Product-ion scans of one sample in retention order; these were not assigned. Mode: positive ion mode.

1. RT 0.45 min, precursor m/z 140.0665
(96.0762, 7) (98.9761, 25) (101.9908, 6) (116.9846, 15) (138.0429, 4) (140.0668, 100)

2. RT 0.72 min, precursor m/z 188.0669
(86.0833, 6) (87.9553, 6) (98.9762, 29) (99.0472, 6) (128.9837, 12) (130.0889, 4) (141.9497, 5) (142.9993, 11) (143.1190, 5) (146.9209, 4) (156.0806, 4) (157.0993, 5) (160.9884, 4) (165.0076, 4) (169.0436, 7) (170.0799, 4) (176.0584, 6) (188.0662, 100)

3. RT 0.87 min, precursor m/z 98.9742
(97.9684, 3) (98.9742, 100)

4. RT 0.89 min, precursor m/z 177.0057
(85.9582, 4) (98.9740, 55) (99.9773, 6) (102.0120, 5) (103.0389, 8) (114.9813, 6) (115.0524, 3) (116.9314, 8) (116.9824, 23) (130.0830, 6) (131.0043, 3) (132.0783, 7) (133.9592, 7) (135.0000, 4) (140.9524, 4) (149.0076, 4) (150.0403, 7) (152.9664, 5) (154.9738, 6) (158.9955, 34) (159.0657, 5) (160.0749, 100) (165.0098, 8) (167.0087, 6) (167.9675, 5) (177.0079, 27)

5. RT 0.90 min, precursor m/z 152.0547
(89.0568, 5) (93.0029, 4) (107.0888, 4) (110.9715, 2) (112.9897, 7) (132.9573, 4) (135.0296, 20) (135.0597, 6) (136.0141, 8) (136.0368, 12) (141.0342, 7) (144.9594, 5) (148.9689, 3) (149.0280, 5) (152.0561, 100)

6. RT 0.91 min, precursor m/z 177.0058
(85.9599, 7) (90.9483, 11) (98.9730, 60) (116.0380, 8) (116.9832, 16) (118.9632, 7) (119.0183, 12) (130.0502, 21) (131.0140, 10) (133.1184, 10) (133.9594, 6) (134.0408, 8) (134.9728, 7) (134.9977, 16) (148.0250, 11) (149.0111, 10) (157.9713, 12) (158.9921, 26) (159.0646, 12) (159.8213, 4) (160.0434, 5) (160.0732, 100) (161.0761, 18) (164.9194, 9) (168.9925, 7) (170.9954, 5) (177.0046, 46)

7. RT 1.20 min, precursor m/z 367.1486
(130.0631, 11) (132.0848, 7) (152.0547, 7) (156.0782, 26) (170.0551, 11) (182.0598, 13) (182.0787, 6) (184.0732, 9) (190.0180, 5) (202.0907, 9) (205.0986, 7) (222.0440, 9) (229.0967, 8) (230.0785, 39) (240.0780, 5) (245.0869, 5) (247.1121, 45) (248.1152, 10) (254.0813, 12) (258.1129, 13) (276.1221, 7) (287.0711, 5) (295.1141, 5) (296.0965, 6) (331.1252, 9) (332.1071, 5) (350.1249, 5) (367.1512, 100)

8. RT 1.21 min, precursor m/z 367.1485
(144.0824, 10) (156.0764, 28) (158.0919, 12) (160.0761, 6) (166.0885, 8) (168.0795, 13) (182.0569, 25) (183.0766, 8) (184.0736, 27) (186.0934, 6) (200.0653, 9) (202.0871, 23) (215.0732, 7) (218.0464, 6) (226.0896, 8) (228.0728, 13) (229.0965, 18) (230.0790, 44) (247.1050, 36) (248.1127, 9) (258.0999, 10) (261.0925, 6) (276.1190, 7) (286.1211, 7) (331.1197, 7) (349.1439, 8) (351.1225, 12) (367.1494, 100)

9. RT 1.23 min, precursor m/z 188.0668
(98.9744, 10) (99.9786, 2) (100.9886, 2) (114.9616, 1) (116.9622, 1) (116.9849, 4) (117.8957, 1) (118.9780, 2) (132.1069, 2) (136.0741, 2) (142.9999, 3) (143.1180, 4) (146.0080, 2) (147.0009, 2) (159.9701, 1) (161.0112, 3) (164.0255, 4) (165.0029, 2) (171.0270, 3) (171.0950, 2) (188.0674, 100)

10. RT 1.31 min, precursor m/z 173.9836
(84.9579, 20) (88.0050, 6) (98.0378, 7) (100.9907, 17) (111.9860, 14) (112.1453, 9) (114.9434, 5) (119.0589, 11) (126.9650, 9) (128.9788, 7) (130.9599, 7) (130.9990, 10) (131.9884, 9) (132.9562, 70) (142.9530, 68) (145.0977, 9) (146.9976, 9) (149.9615, 8) (150.0105, 10) (155.9473, 18) (155.9740, 85) (156.9690, 8) (157.0429, 8) (157.9382, 8) (159.9603, 7) (164.1119, 9) (165.0068, 12) (173.9824, 100)

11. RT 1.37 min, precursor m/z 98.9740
(98.0623, 5) (98.9742, 100) (99.0900, 4)

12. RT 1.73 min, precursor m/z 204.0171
(84.9579, 18) (98.9745, 57) (101.0162, 12) (102.9642, 12) (128.0129, 10) (132.9553, 19) (134.9971, 12) (137.0229, 15) (138.9702, 12) (142.9530, 21) (143.9965, 17) (144.9782, 38) (146.9897, 12) (147.0660, 15) (158.0055, 15) (158.0202, 16) (158.9712, 100) (161.0946, 15) (162.9912, 22) (169.0850, 11) (174.0238, 15) (174.9837, 16) (175.9814, 11) (176.9860, 74) (181.0263, 11) (184.9657, 13) (190.9786, 16) (195.0043, 15)

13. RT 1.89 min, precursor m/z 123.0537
(78.0325, 5) (80.0447, 6) (123.0530, 100)

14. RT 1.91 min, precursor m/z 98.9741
(98.9728, 100)

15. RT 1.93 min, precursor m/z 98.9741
(98.9741, 100) (99.0465, 4)

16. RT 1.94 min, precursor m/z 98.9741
(98.0627, 6) (98.9739, 100)

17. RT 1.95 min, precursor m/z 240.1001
(89.0574, 6) (98.9739, 10) (116.9854, 4) (137.9100, 4) (139.9998, 9) (143.9525, 4) (152.0738, 5) (158.9980, 3) (163.0752, 2) (168.0794, 4) (170.0604, 5) (174.9990, 5) (176.0208, 3) (177.0072, 13) (184.0739, 5) (193.0131, 5) (194.1002, 5) (195.0150, 5) (196.0160, 5) (196.1094, 5) (200.0175, 3) (209.1046, 4) (212.1119, 4) (221.0217, 6) (223.0093, 4) (240.1002, 100)

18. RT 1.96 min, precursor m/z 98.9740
(98.9736, 100) (99.0624, 4)

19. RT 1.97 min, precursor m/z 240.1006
(85.0598, 5) (98.9739, 14) (113.0230, 4) (116.9608, 4) (121.0657, 5) (140.0059, 13) (143.0980, 3) (151.0915, 5) (158.0058, 5) (158.9955, 18) (168.0438, 4) (177.0019, 11) (193.9873, 5) (195.0294, 8) (198.9520, 5) (211.0112, 5) (211.9556, 8) (212.0148, 8) (212.0981, 3) (222.9877, 5) (234.0199, 7) (240.1011, 100)

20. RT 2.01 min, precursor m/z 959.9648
(147.0435, 11) (147.0723, 15) (210.0179, 17) (211.9986, 11) (266.0751, 9) (392.9323, 12) (424.8271, 7) (451.9453, 9) (469.4806, 15) (516.9099, 10) (541.7918, 15) (548.9082, 13) (651.9125, 6) (665.9587, 9) (673.9473, 17) (683.3723, 13) (742.9625, 10) (754.3296, 16) (764.7429, 10) (779.2623, 11) (852.9601, 8) (872.7936, 11) (908.9050, 9) (911.6870, 8) (921.9903, 28) (957.8209, 6) (957.9756, 22) (959.9774, 100)

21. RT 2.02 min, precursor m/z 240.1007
(93.0702, 7) (136.9280, 6) (154.0637, 8) (158.0160, 6) (158.9954, 15) (160.9892, 6) (163.1120, 6) (166.0452, 6) (166.0813, 7) (167.8925, 5) (171.0036, 5) (174.9574, 7) (177.0082, 10) (192.9713, 10) (195.0109, 5) (195.0670, 5) (196.9467, 5) (200.0216, 5) (212.1046, 6) (230.1340, 8) (240.1003, 100)

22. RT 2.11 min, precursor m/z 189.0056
(98.9761, 100) (100.9904, 24) (109.1020, 6) (115.0521, 8) (116.0629, 9) (116.9848, 29) (118.0620, 27) (126.9705, 8) (128.9850, 24) (131.0021, 10) (132.0366, 4) (134.9913, 8) (143.0752, 10) (144.0486, 7) (144.0817, 29) (145.0147, 9) (146.0580, 54) (146.9974, 21) (147.0566, 14) (160.9757, 5) (161.0054, 10) (161.0469, 7) (165.0041, 8) (179.0186, 16) (183.0116, 15) (185.9390, 8) (189.0067, 70)

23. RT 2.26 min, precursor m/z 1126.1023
(188.0370, 4) (188.0685, 44) (189.0764, 5) (194.0100, 2) (205.0958, 100) (206.0986, 11) (454.9394, 2) (677.9811, 3) (797.0515, 2) (888.8223, 3) (922.0074, 24) (922.9991, 8) (1081.4792, 2)

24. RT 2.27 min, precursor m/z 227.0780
(96.0055, 10) (98.9757, 9) (100.9908, 10) (120.0184, 15) (139.9983, 26) (143.0120, 13) (158.0145, 23) (158.9929, 10) (160.9875, 11) (162.9909, 11) (166.0848, 7) (176.0140, 5) (180.1298, 16) (180.9915, 10) (186.0076, 15) (209.1172, 11) (220.0516, 16) (220.9318, 9) (220.9986, 8) (222.9749, 9) (227.0810, 100)

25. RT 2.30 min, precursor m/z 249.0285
(98.9733, 9) (118.9611, 15) (130.9780, 13) (136.0586, 44) (137.0379, 10) (142.9968, 24) (146.0420, 13) (158.9668, 11) (161.0093, 12) (165.9732, 9) (166.9927, 17) (168.9458, 12) (177.0279, 17) (177.9945, 13) (179.0143, 8) (181.0057, 9) (181.9846, 11) (182.9712, 8) (189.0024, 85) (203.9772, 8) (206.9794, 8) (207.0151, 100) (230.1148, 11)

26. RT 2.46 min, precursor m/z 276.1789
(98.9744, 18) (113.0573, 12) (130.0659, 8) (150.1341, 12) (155.9757, 15) (159.0039, 18) (160.9866, 8) (161.0122, 11) (168.9370, 9) (171.9642, 9) (173.0121, 11) (173.0900, 12) (173.9851, 16) (174.9759, 9) (176.0829, 11) (185.0066, 9) (188.0426, 8) (189.0045, 9) (206.9861, 12) (207.0196, 9) (215.9807, 11) (221.0302, 9) (231.0068, 10) (231.9921, 11) (241.9462, 13) (258.1230, 9) (266.1407, 12) (276.1819, 100)

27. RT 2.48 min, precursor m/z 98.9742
(97.5158, 4) (98.9735, 100) (99.0407, 4)

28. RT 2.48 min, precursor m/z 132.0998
(84.9523, 17) (86.0931, 63) (88.0166, 17) (90.9502, 26) (94.0087, 25) (95.0264, 22) (115.0527, 22) (117.0571, 26) (120.0251, 23) (128.9919, 12) (132.1012, 100)

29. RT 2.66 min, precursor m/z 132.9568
(86.0947, 59) (91.9439, 10) (104.0506, 26) (117.0548, 25) (123.0209, 17) (128.0211, 22) (131.0007, 28) (132.9567, 100)

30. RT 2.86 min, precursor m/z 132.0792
(86.0950, 40) (93.0185, 10) (102.9666, 13) (116.0004, 5) (116.9836, 7) (117.0544, 9) (128.9879, 8) (130.0629, 13) (132.0799, 100)

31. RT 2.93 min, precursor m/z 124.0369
(80.0478, 17) (81.0493, 8) (83.0553, 6) (113.9637, 10) (121.0343, 10) (124.0372, 100)

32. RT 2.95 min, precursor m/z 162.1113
(84.9562, 7) (101.0049, 7) (101.0958, 10) (118.0863, 9) (118.9486, 8) (135.0273, 9) (137.9853, 4) (145.0055, 8) (150.0022, 11) (150.0292, 8) (162.1091, 100)

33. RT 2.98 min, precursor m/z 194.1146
(87.0976, 6) (87.9800, 2) (105.0494, 6) (129.1019, 4) (134.9959, 3) (135.0440, 28) (136.0475, 4) (136.9297, 5) (144.9896, 5) (146.9956, 6) (148.0338, 5) (148.9682, 5) (149.0137, 6) (150.0584, 6) (153.9768, 22) (159.1052, 7) (167.0192, 7) (171.9863, 21) (176.0686, 6) (177.0049, 8) (190.9827, 4) (194.1163, 100)

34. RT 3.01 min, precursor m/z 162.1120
(115.0112, 9) (133.0621, 8) (144.0616, 6) (145.8121, 3) (149.0474, 10) (155.0111, 5) (162.1095, 100)

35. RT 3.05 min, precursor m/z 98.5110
(76.9986, 82) (96.9973, 100)

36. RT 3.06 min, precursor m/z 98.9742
(77.9989, 6) (82.9949, 7) (87.0026, 23) (98.9752, 100)

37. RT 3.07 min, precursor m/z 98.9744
(77.9975, 10) (96.0148, 18) (98.9740, 100)

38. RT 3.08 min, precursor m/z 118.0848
(98.9738, 12) (106.0095, 12) (108.9123, 9) (118.0857, 100)

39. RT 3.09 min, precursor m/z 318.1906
(76.0372, 8) (84.0421, 6) (100.0382, 6) (106.0465, 5) (115.0757, 6) (130.0483, 9) (136.0267, 8) (139.0787, 7) (144.0105, 6) (147.0734, 8) (151.0882, 7) (155.0196, 6) (158.9459, 6) (160.0303, 5) (169.0610, 6) (177.0375, 6) (189.1186, 7) (203.1029, 12) (218.8853, 7) (227.0060, 5) (249.0637, 7) (281.0534, 9) (289.0431, 6) (292.0848, 6) (293.1335, 7) (316.1629, 6) (316.1869, 6) (318.1911, 100)

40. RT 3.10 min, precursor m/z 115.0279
(79.0176, 65) (86.0595, 85) (88.0816, 100) (90.9456, 65) (98.9761, 65) (110.9742, 55)

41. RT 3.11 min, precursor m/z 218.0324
(83.0491, 17) (85.0279, 13) (91.0355, 20) (97.0633, 17) (98.9747, 100) (132.9575, 29) (134.9962, 14) (140.0017, 14) (141.0648, 13) (142.0144, 13) (148.0425, 17) (150.0533, 18) (156.9715, 13) (158.9962, 65) (159.0611, 13) (172.0055, 15) (174.0452, 16) (177.0041, 31) (177.0873, 17) (191.0274, 21) (193.9444, 19) (194.0777, 18) (195.0105, 45) (196.1197, 24) (201.0235, 16) (206.9850, 29) (208.0791, 27) (212.9957, 20)

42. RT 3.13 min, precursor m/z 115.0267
(79.0167, 100) (90.9456, 54) (115.0261, 98)

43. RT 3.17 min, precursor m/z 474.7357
(86.0968, 17) (130.1129, 9) (171.0493, 7) (185.1616, 14) (191.1281, 8) (194.0763, 8) (201.1173, 10) (213.1566, 26) (214.1616, 12) (217.0854, 7) (244.1264, 11) (250.9588, 8) (252.0667, 7) (256.0799, 7) (272.0540, 9) (279.9013, 7) (283.9844, 8) (348.0601, 7) (351.1403, 9) (367.2073, 7) (382.0846, 10) (408.1199, 8) (410.2055, 9) (439.8401, 10) (465.7339, 9) (466.7358, 8) (472.2401, 12) (474.7384, 100)

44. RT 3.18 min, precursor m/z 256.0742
(91.0524, 3) (112.0493, 100) (113.0529, 5) (121.0537, 5) (127.0370, 4) (127.9252, 5) (132.9548, 4) (136.0817, 4) (150.9665, 11) (155.9733, 20) (156.9759, 5) (158.0032, 4) (173.9836, 18) (190.0541, 3) (191.9606, 7) (195.0182, 4) (198.0418, 3) (202.1232, 5) (212.9714, 5) (214.9766, 7) (215.9931, 6) (216.1263, 3) (235.0131, 4) (237.1826, 3) (239.0696, 3) (243.9420, 3) (251.1685, 4) (256.0778, 7)

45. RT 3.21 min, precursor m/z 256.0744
(110.0706, 30) (112.0493, 100) (113.0545, 14) (114.0360, 9) (130.0879, 14) (134.0927, 9) (148.0581, 7) (149.0141, 8) (155.9726, 62) (158.0767, 8) (173.9530, 7) (173.9823, 40) (174.9723, 12) (182.1250, 9) (184.0698, 8) (197.0002, 11) (200.1301, 9) (200.9836, 10) (213.0804, 10) (213.9873, 11) (215.0148, 11) (215.9996, 15) (226.0710, 11) (235.1114, 9) (237.1528, 15) (245.0845, 10) (254.1135, 13) (256.0718, 20)

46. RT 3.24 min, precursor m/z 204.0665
(85.0272, 16) (86.0938, 13) (98.9744, 22) (100.0708, 13) (103.0359, 33) (145.0126, 18) (146.0546, 17) (146.0838, 11) (147.1138, 9) (149.9555, 10) (150.9613, 11) (158.0684, 14) (159.0024, 24) (159.0923, 10) (160.9697, 12) (162.0032, 22) (163.0036, 10) (163.9820, 12) (172.0444, 16) (173.0417, 10) (176.9863, 11) (181.0223, 14) (181.0438, 34) (187.0430, 15) (188.0701, 26) (189.0722, 12) (192.0453, 12) (204.0667, 100)

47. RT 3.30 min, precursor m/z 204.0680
(98.9741, 13) (100.0742, 4) (103.0358, 4) (112.0434, 6) (112.0773, 11) (134.9921, 3) (137.0346, 8) (142.9498, 7) (143.0713, 8) (144.9410, 6) (145.0012, 6) (145.0447, 8) (146.0360, 9) (149.9598, 9) (158.0136, 3) (158.0671, 9) (158.9756, 5) (159.0887, 7) (162.9664, 9) (162.9995, 13) (168.0470, 11) (171.9516, 5) (175.0344, 5) (176.0778, 5) (176.9792, 7) (186.0603, 13) (188.0708, 49) (204.0675, 100)

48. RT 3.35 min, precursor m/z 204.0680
(83.0501, 15) (86.0971, 11) (100.0751, 18) (102.9634, 8) (110.0594, 20) (119.0157, 12) (130.0281, 8) (131.9442, 10) (132.0446, 10) (140.0012, 9) (146.0611, 18) (151.0267, 10) (157.0694, 9) (158.9698, 12) (175.1143, 11) (176.0203, 8) (176.0700, 11) (178.0051, 13) (183.0222, 12) (186.0591, 24) (187.0378, 9) (188.0710, 12) (189.0695, 10) (195.1110, 15) (199.0092, 13) (200.0686, 11) (201.0470, 18) (204.0674, 100)

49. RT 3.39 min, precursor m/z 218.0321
(98.9707, 76) (115.9626, 85) (119.0723, 97) (123.0469, 82) (134.9607, 64) (137.1374, 58) (145.0910, 100) (147.9434, 55) (156.9758, 73) (159.0030, 67) (167.0962, 58) (174.9887, 73) (177.0101, 100) (177.0454, 58) (183.0090, 76) (190.9983, 67) (195.0188, 94) (199.0950, 91) (199.1318, 58) (203.1287, 79) (206.0737, 97)

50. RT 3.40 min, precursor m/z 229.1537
(84.0774, 6) (86.0972, 35) (98.9716, 5) (102.0125, 5) (116.0696, 30) (117.0724, 8) (126.0251, 5) (138.0530, 9) (143.1132, 6) (157.9973, 7) (158.1203, 5) (167.9948, 9) (174.1301, 8) (182.0307, 7) (185.1160, 5) (188.9111, 5) (190.9688, 8) (200.0632, 7) (203.0214, 5) (215.0651, 4) (221.1005, 7) (224.1723, 4) (229.1556, 100)

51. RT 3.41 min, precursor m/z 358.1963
(86.0974, 34) (101.0687, 14) (110.0704, 22) (125.0700, 15) (131.0588, 32) (136.0610, 100) (144.0666, 15) (153.0537, 14) (155.0825, 22) (156.0776, 15) (158.0929, 16) (175.0584, 14) (175.1179, 24) (181.0928, 30) (208.1052, 19) (215.1286, 14) (245.1153, 79) (279.0281, 14) (283.0429, 16) (298.0666, 14) (298.1030, 43) (306.6749, 17) (339.2129, 19) (340.1968, 28) (341.1238, 20) (346.1482, 16) (348.1207, 14) (356.1824, 14)

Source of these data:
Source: Mus musculus
Acquired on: maXis
Title: CalTech murine model autism study
Tags: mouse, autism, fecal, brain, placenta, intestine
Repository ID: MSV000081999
